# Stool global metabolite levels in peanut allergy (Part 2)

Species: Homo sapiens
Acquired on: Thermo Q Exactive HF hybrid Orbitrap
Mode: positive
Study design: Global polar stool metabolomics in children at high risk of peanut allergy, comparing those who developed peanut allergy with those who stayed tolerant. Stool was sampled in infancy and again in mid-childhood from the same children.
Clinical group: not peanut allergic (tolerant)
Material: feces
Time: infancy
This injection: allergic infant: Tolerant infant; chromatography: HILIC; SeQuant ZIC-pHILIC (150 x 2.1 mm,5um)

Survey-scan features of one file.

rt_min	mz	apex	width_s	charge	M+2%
12.77	287.1530	1.4e5	15	-	-
12.81	230.0783	1.8e5	21	-	-
12.81	244.1395	1.3e5	14	-	-
12.83	230.1872	2.2e5	9	-	-
12.83	219.1098	1.7e5	13	-	-
12.83	275.1702	1.6e5	14	1	-
12.85	170.1656	6.6e5	50	-	-
12.85	146.1182	2.4e5	18	-	-
12.85	213.0989	2.0e5	16	-	-
12.85	92.0713	1.9e5	15	-	-
12.85	275.1726	1.4e5	15	1	-
12.85	244.1417	1.4e5	13	-	-
12.87	426.1637	3.7e5	11	1	-
12.87	158.1545	1.4e5	34	-	-
12.90	426.1606	3.8e5	14	1	-
12.90	122.0818	1.7e5	30	-	-
12.90	103.1236	1.7e5	80	-	-
12.94	128.9540	2.1e5	17	-	-
12.94	163.1334	1.7e5	36	-	-
12.96	106.0869	1.8e5	22	-	-
13.00	113.0569	5.4e5	37	-	-
13.00	90.1113	1.3e5	58	-	-
13.03	90.0921	1.4e5	45	-	-
13.05	315.1667	3.4e5	13	1	-
13.05	146.1544	2.4e5	21	-	-
13.05	301.1522	1.9e5	34	-	-
13.05	117.0916	1.8e5	35	-	-
13.05	210.0983	1.4e5	28	-	-
13.07	289.1620	2.9e5	15	1	-
13.09	289.1518	4.6e5	15	1	-
13.09	301.1493	1.8e5	40	-	-
13.11	204.1349	3.1e5	14	1	-
13.11	214.0916	1.2e5	78	-	-
13.14	146.1180	5.2e5	9	-	-
13.14	234.1453	2.8e5	10	1	-
13.14	289.1497	2.4e5	18	-	-
13.16	261.1569	1.5e5	15	1	-
13.18	270.1638	6.1e5	36	-	-
13.18	145.1340	3.1e5	22	1	-
13.20	261.1547	1.4e5	15	1	-
13.22	156.0774	1.8e5	64	-	-
13.24	136.0973	1.8e5	42	-	-
13.29	116.1075	5.8e5	16	-	-
13.31	304.1602	2.3e5	15	1	-
13.31	242.1870	2.0e5	28	1	-
13.31	147.1133	2.0e5	31	-	-
13.33	242.1854	1.8e5	32	-	-
13.35	234.0775	3.4e5	28	-	-
13.35	304.1626	3.1e5	13	1	-
13.37	191.0667	5.3e5	11	1	-
13.39	150.0766	1.3e5	26	-	-
13.47	161.1287	7.5e5	23	1	-
13.47	267.1552	3.0e5	12	-	-
13.49	190.1189	7.3e5	9	1	-
13.49	144.9826	6.2e5	121	-	-
13.49	267.1574	2.8e5	16	-	-
13.49	148.1334	2.0e5	8	-	-
13.54	204.0506	5.6e5	11	1	-
13.54	144.0848	3.6e5	13	-	-
13.54	234.0775	3.1e5	12	1	-
13.54	244.1303	1.4e5	15	-	-
13.54	276.1541	1.3e5	18	-	-
13.54	233.1506	1.2e5	17	-	-
13.54	153.1027	1.2e5	12	-	-
13.56	244.1285	1.2e5	13	-	-
13.63	234.0765	2.2e5	43	-	-
13.67	159.1848	2.8e5	4	-	-
13.67	179.1016	1.6e5	23	-	-
13.67	133.0976	1.3e5	8	-	-
13.70	214.0911	1.8e5	23	-	-
13.70	94.0420	1.4e5	32	-	-
13.70	166.0649	1.2e5	47	-	-
13.72	83.0611	7.6e5	166	-	-
13.72	146.9808	2.4e5	74	-	-
13.72	272.1365	2.2e5	14	-	-
13.72	354.1375	2.1e5	18	-	-
13.72	341.1414	1.5e5	18	-	-
13.72	369.1497	1.4e5	11	1	-
13.72	300.3438	1.4e5	7	-	-
13.72	369.1531	1.2e5	16	1	-
13.72	320.1660	1.2e5	16	-	-
13.74	159.1125	4.0e5	12	1	-
13.74	272.1341	2.0e5	14	-	-
13.74	259.1099	1.1e5	36	-	-
13.77	144.0847	5.5e5	18	-	-
13.77	270.1643	2.1e5	11	-	-
13.77	236.1836	1.8e5	20	-	-
13.77	241.1013	1.4e5	27	1	-
13.77	161.1536	1.2e5	24	-	-
13.79	246.2530	3.8e5	23	-	-
13.79	234.0779	2.3e5	35	-	-
13.79	354.1411	2.0e5	17	-	-
13.79	144.5810	1.7e5	34	-	-
13.79	341.1448	1.6e5	18	1	-
13.79	259.1122	1.2e5	34	-	-
13.81	159.1129	5.4e5	12	1	-
13.81	80.0371	1.3e5	31	-	-
13.83	160.1467	5.1e5	20	1	-
13.83	163.1332	2.9e5	61	-	-
13.83	334.1228	2.1e5	17	-	-
13.83	268.1620	1.3e5	20	-	-
13.83	287.1601	1.2e5	30	-	-
13.83	229.1549	1.1e5	29	-	-
13.85	169.0975	2.0e5	82	-	-
13.85	116.0711	1.6e5	25	-	-
13.85	101.0601	1.3e5	10	-	-
13.85	80.0630	1.3e5	21	-	-
13.85	291.1730	1.2e5	24	-	-
13.87	268.1644	1.4e5	20	-	-
13.87	123.1004	1.2e5	21	-	-
13.89	159.1866	4.4e5	10	1	-
13.89	171.1132	3.0e5	147	-	-
13.91	247.1409	1.7e5	5	-	-
13.95	97.9920	2.0e5	116	-	-
13.97	144.1024	2.2e5	10	-	-
13.97	171.1495	2.1e5	61	-	-
13.99	148.0971	5.4e5	40	-	-
13.99	144.0848	4.2e5	15	-	-
13.99	159.1861	4.0e5	5	-	-
13.99	246.1133	3.5e5	11	-	-
13.99	90.0921	1.2e5	33	-	-
14.01	180.0447	1.6e5	23	-	-
14.08	90.0556	1.3e5	21	-	-
14.10	128.9539	5.0e5	24	-	-
14.10	133.0976	2.5e5	28	-	-
14.12	213.0985	3.1e5	37	-	-
14.12	329.1550	1.3e5	14	-	-
14.15	86.0971	3.3e5	8	-	-
14.17	290.1722	2.1e5	11	-	-
14.19	246.2527	1.4e5	9	-	-
14.19	338.1733	1.3e5	17	-	-
14.21	178.1076	1.1e5	15	-	-
14.23	180.1234	1.2e5	11	-	-
14.25	286.1592	5.2e5	18	-	-
14.27	116.0711	1.3e5	23	-	-
14.27	166.0650	1.1e5	21	-	-
14.30	228.1708	5.0e5	24	1	-
14.30	128.9539	3.4e5	13	-	-
14.32	233.1242	2.5e5	14	-	-
14.32	132.1022	2.1e5	17	-	-
14.32	206.6048	1.5e5	20	-	-
14.35	214.0909	1.9e5	42	-	-
14.35	133.0977	1.9e5	11	-	-
14.35	194.5991	1.1e5	14	-	-
14.37	256.6348	1.5e5	11	-	-
14.37	74.0608	1.2e5	130	-	-
14.39	208.6532	1.8e5	19	-	-
14.39	167.1182	1.6e5	10	-	-
14.39	300.3381	1.5e5	8	-	-
14.39	209.1121	1.5e5	10	-	-
14.39	137.9842	1.4e5	7	-	-
14.42	248.1362	3.1e5	8	-	-
14.42	212.8763	2.9e5	23	-	-
14.42	146.9806	2.5e5	41	-	-
14.42	160.1530	1.6e5	10	-	-
14.42	180.1236	1.5e5	11	-	-
14.42	144.7188	1.4e5	26	-	-
14.44	145.1013	5.7e5	8	1	-
14.44	145.1645	5.2e5	4	-	-
14.44	180.0449	1.2e5	17	-	-
14.46	423.2693	1.7e5	22	-	-
14.46	256.1029	1.6e5	26	-	-
14.46	80.0633	1.5e5	14	-	-
14.46	210.1330	1.4e5	10	-	-
14.46	84.0811	1.4e5	11	-	-
14.48	70.0656	3.7e5	17	-	-
14.48	129.1107	3.6e5	18	-	-
14.48	228.1714	2.9e5	14	-	-
14.48	147.1404	2.2e5	13	-	-
14.48	368.1910	2.1e5	30	-	-
14.48	268.1779	1.6e5	7	-	-
14.51	211.4066	2.9e5	25	-	-
14.51	212.1079	2.4e5	32	-	-
14.51	256.6364	1.7e5	34	-	-
14.51	211.4632	1.5e5	12	-	-
14.51	368.1947	1.4e5	21	-	-
14.51	80.0374	1.4e5	19	-	-
14.51	145.1152	1.2e5	12	-	-
14.51	226.9032	1.2e5	15	-	-
14.53	212.8187	1.4e5	17	-	-
14.53	206.6048	1.4e5	14	-	-
14.53	228.1547	1.4e5	25	-	-
14.53	84.0811	1.3e5	6	-	-
14.53	225.4112	1.3e5	12	-	-
14.55	228.1604	7.2e5	23	-	-
14.55	423.2250	3.2e5	44	-	-
14.55	161.1287	2.1e5	9	-	-
14.55	211.4093	2.0e5	23	-	-
14.55	235.1188	1.6e5	16	-	-
14.55	226.1144	1.5e5	10	-	-
14.57	70.0657	5.0e5	15	-	-
14.57	256.1279	2.6e5	25	-	-
14.57	171.1496	2.4e5	10	-	-
14.57	226.0318	1.8e5	16	-	-
14.57	145.1514	1.6e5	13	-	-
14.57	423.2737	1.3e5	8	-	-
14.57	86.0606	1.3e5	6	-	-
14.59	125.0707	2.6e5	8	-	-
14.59	268.1757	2.3e5	25	-	-
14.59	225.3515	1.8e5	22	-	-
14.61	145.1650	7.6e5	14	1	-
14.61	129.1109	3.1e5	17	-	-
14.61	423.2291	2.7e5	30	-	-
14.61	167.1181	2.5e5	18	-	-
14.61	212.2511	2.3e5	24	-	-
14.61	154.0733	1.7e5	13	-	-
14.61	256.1040	1.6e5	13	-	-
14.61	234.0770	1.3e5	11	-	-
14.64	236.1828	2.4e5	20	-	-
14.64	214.1393	2.3e5	11	-	-
14.64	437.2844	2.1e5	14	-	-
14.64	212.8735	2.0e5	23	-	-
14.64	226.9641	1.8e5	27	-	-
14.64	166.0464	1.2e5	8	-	-
14.66	70.0650	2.9e5	12	-	-
14.66	225.3484	2.6e5	14	-	-
14.66	132.1022	2.4e5	16	-	-
14.66	125.0710	2.4e5	22	-	-
14.66	212.0287	2.0e5	5	-	-
14.66	235.1246	1.8e5	15	-	-
14.66	224.1178	1.5e5	12	-	-
14.66	327.0065	1.4e5	9	-	-
14.66	451.3002	1.2e5	12	-	-
14.66	354.2831	1.2e5	29	-	-
14.68	388.1065	4.4e5	15	-	-
14.68	169.0974	1.6e5	11	-	-
14.68	270.1441	1.6e5	9	-	-
14.68	80.0371	1.5e5	15	-	-
14.68	210.1243	1.5e5	10	-	-
14.70	248.1376	6.6e5	22	-	-
14.70	248.1362	5.6e5	16	-	-
14.70	268.1776	1.9e5	9	-	-
14.70	214.0904	1.8e5	29	-	-
14.70	74.0608	1.7e5	6	-	-
14.70	122.0966	1.6e5	6	-	-
14.70	256.6366	1.6e5	6	-	-
14.70	116.0710	1.4e5	16	-	-
14.70	189.1233	1.2e5	5	-	-
14.70	175.1445	1.2e5	16	-	-
14.72	144.9826	3.7e5	20	-	-
14.72	256.1300	2.4e5	31	-	-
14.72	224.1181	1.8e5	7	-	-
14.72	201.5887	1.3e5	16	-	-
14.72	437.2897	1.3e5	10	1	-
14.72	154.0737	1.2e5	7	-	-
14.74	388.1098	3.7e5	14	-	-
14.74	144.1022	3.6e5	15	-	-
14.74	128.9539	2.2e5	14	-	-
14.74	226.1204	1.8e5	23	-	-
14.74	451.3041	1.5e5	11	-	-
14.74	84.0812	1.4e5	11	-	-
14.74	226.9030	1.2e5	7	-	-
14.76	97.9920	2.8e5	33	-	-
14.76	233.1606	2.6e5	14	-	-
14.76	88.0763	2.5e5	20	-	-
14.76	236.1848	1.6e5	34	-	-
14.76	125.0384	1.2e5	11	-	-
14.78	193.0991	2.2e5	5	-	-
14.78	437.2452	1.7e5	16	-	-
14.78	234.0770	1.7e5	13	-	-
14.78	121.0544	1.5e5	10	-	-
14.78	354.2863	1.2e5	30	-	-
14.80	80.0372	1.4e5	33	-	-
14.80	141.0513	1.2e5	5	-	-
14.82	121.0542	1.5e5	15	-	-
14.84	90.0920	6.3e5	40	-	-
14.84	131.1184	2.2e5	11	-	-
14.84	171.1130	2.1e5	19	-	-
14.84	233.1617	1.9e5	8	-	-
14.84	226.9663	1.9e5	4	-	-
14.84	212.8761	1.8e5	5	-	-
14.84	90.0556	1.5e5	21	-	-
14.84	125.0708	1.4e5	8	-	-
14.86	144.1025	3.8e5	19	-	-
14.86	437.2406	2.1e5	36	-	-
14.86	97.9919	2.0e5	23	-	-
14.88	226.2158	6.7e5	8	-	-
14.88	212.0825	6.5e5	14	-	-
14.88	226.0921	4.6e5	9	-	-
14.88	144.9829	3.5e5	19	-	-
14.88	224.1174	2.2e5	15	-	-
14.88	88.0764	1.9e5	13	-	-
14.88	169.0976	1.7e5	16	-	-
14.88	187.1444	1.4e5	6	-	-
14.91	163.1333	2.4e5	16	-	-
14.91	214.1464	2.4e5	8	-	-
14.91	142.1230	1.3e5	6	-	-
14.93	196.1165	4.1e5	6	-	-
14.93	145.1516	2.0e5	20	-	-
14.93	132.1022	1.9e5	14	-	-
14.93	145.0699	1.5e5	23	-	-
14.93	84.0813	1.5e5	10	-	-
14.93	145.1159	1.3e5	13	-	-
14.95	129.1107	2.3e5	15	-	-
14.95	146.0812	1.6e5	33	-	-
14.95	116.0712	1.4e5	13	-	-
14.97	145.1667	7.2e5	8	1	-
14.97	145.1967	2.0e5	11	-	-
14.97	133.0975	1.2e5	10	-	-
14.99	142.9390	3.1e5	18	-	-
14.99	146.9806	2.6e5	70	-	-
15.01	212.1944	2.2e5	15	-	-
15.01	196.1169	2.1e5	9	-	-
15.01	224.1185	1.6e5	14	-	-
15.01	103.1234	1.2e5	15	-	-
15.05	149.1073	1.4e5	19	-	-
15.05	144.7205	1.3e5	15	-	-
15.05	144.1027	1.2e5	10	-	-
15.09	144.7188	2.5e5	21	-	-
15.09	145.5505	2.2e5	16	-	-
15.11	242.1621	4.0e5	28	1	-
15.14	164.9209	1.8e5	19	-	-
15.16	145.1032	4.6e5	9	-	-
15.16	171.1132	1.7e5	17	-	-
15.16	129.1109	1.5e5	9	-	-
15.16	76.0883	1.5e5	13	-	-
15.16	167.1155	1.2e5	15	-	-
15.16	103.1237	1.2e5	14	-	-
15.16	398.2015	1.1e5	30	-	-
15.18	246.1820	5.2e5	29	1	-
15.18	137.9842	1.3e5	15	-	-
15.20	242.1600	4.9e5	23	1	-
15.20	142.9390	1.5e5	8	-	-
15.22	76.0644	1.5e5	28	-	-
15.22	120.1025	1.4e5	11	-	-
15.24	97.9920	2.2e5	24	-	-
15.24	171.1498	1.4e5	13	-	-
15.26	145.1662	5.3e5	9	-	-
15.26	213.0994	1.2e5	36	-	-
15.28	145.1027	5.3e5	6	1	-
15.30	145.1636	1.2e5	5	-	-
15.33	149.1078	1.2e5	19	-	-
15.33	80.0373	1.2e5	16	-	-
15.35	145.1020	4.2e5	10	-	-
15.35	159.1497	1.3e5	26	-	-
15.37	146.1312	2.1e5	6	-	-
15.37	171.1133	1.3e5	10	-	-
15.37	168.9459	1.2e5	41	-	-
15.41	260.1981	2.1e5	19	1	-
15.41	76.0883	1.2e5	15	-	-
15.43	227.1592	4.8e5	10	-	-
15.43	195.1137	3.4e5	7	-	-
15.43	131.1445	2.2e5	9	-	-
15.45	131.1458	3.2e5	5	-	-
15.45	260.1955	1.9e5	21	1	-
15.45	242.1509	1.9e5	31	1	-
15.45	145.1027	1.8e5	9	-	-
15.45	122.0070	1.4e5	14	-	-
15.47	126.1030	2.3e5	27	-	-
15.49	97.9920	2.4e5	14	-	-
15.49	146.0813	2.1e5	15	-	-
15.51	131.0905	6.9e5	5	-	-
15.51	131.1447	6.3e5	6	-	-
15.51	213.1433	3.5e5	8	-	-
15.51	242.1487	2.0e5	23	1	-
15.53	144.9828	4.7e5	31	-	-
15.53	214.1560	1.2e5	23	1	-
15.55	74.0608	2.2e5	41	-	-
15.55	171.1131	1.3e5	12	-	-
15.58	104.0713	2.2e5	8	-	-
15.58	131.1021	2.2e5	9	-	-
15.58	122.0066	1.6e5	24	-	-
15.58	270.1937	1.3e5	28	-	-
15.58	103.1237	1.1e5	8	-	-
15.60	131.4761	1.8e5	15	-	-
15.62	132.1023	3.7e5	67	-	-
15.65	104.0879	2.0e5	13	-	-
15.65	114.0692	2.0e5	17	-	-
15.67	137.9838	1.7e5	8	-	-
15.67	130.7631	1.7e5	8	-	-
15.67	131.4746	1.6e5	11	-	-
15.67	153.1011	1.4e5	5	-	-
15.67	131.1405	1.2e5	9	-	-
15.69	131.1722	2.8e5	16	-	-
15.69	137.9842	1.8e5	20	-	-
15.69	131.1357	1.7e5	20	-	-
15.69	131.0998	1.5e5	19	-	-
15.73	206.1529	2.0e5	21	2	-
15.73	163.1335	1.7e5	25	-	-
15.76	104.0886	2.5e5	15	-	-
15.76	130.7893	1.5e5	17	-	-
15.76	131.4482	1.3e5	10	-	-
15.78	131.1332	2.6e5	16	-	-
15.78	153.1002	2.5e5	15	-	-
15.78	228.1332	1.8e5	48	-	-
15.78	146.9807	1.6e5	13	-	-
15.80	133.1246	5.1e5	24	-	-
15.80	114.1136	2.7e5	10	-	-
15.80	104.1266	2.6e5	10	-	-
15.80	163.1333	2.1e5	11	-	-
15.80	133.1184	1.4e5	19	-	-
15.82	80.0632	1.1e5	11	-	-
15.84	130.7618	3.2e5	12	-	-
15.84	131.4757	3.0e5	6	-	-
15.84	117.0916	1.4e5	19	-	-
15.84	125.0382	1.3e5	44	-	-
15.84	116.0708	1.2e5	26	-	-
15.86	131.1726	2.5e5	16	-	-
15.86	206.1510	2.4e5	21	-	-
15.86	124.0414	1.2e5	15	-	-
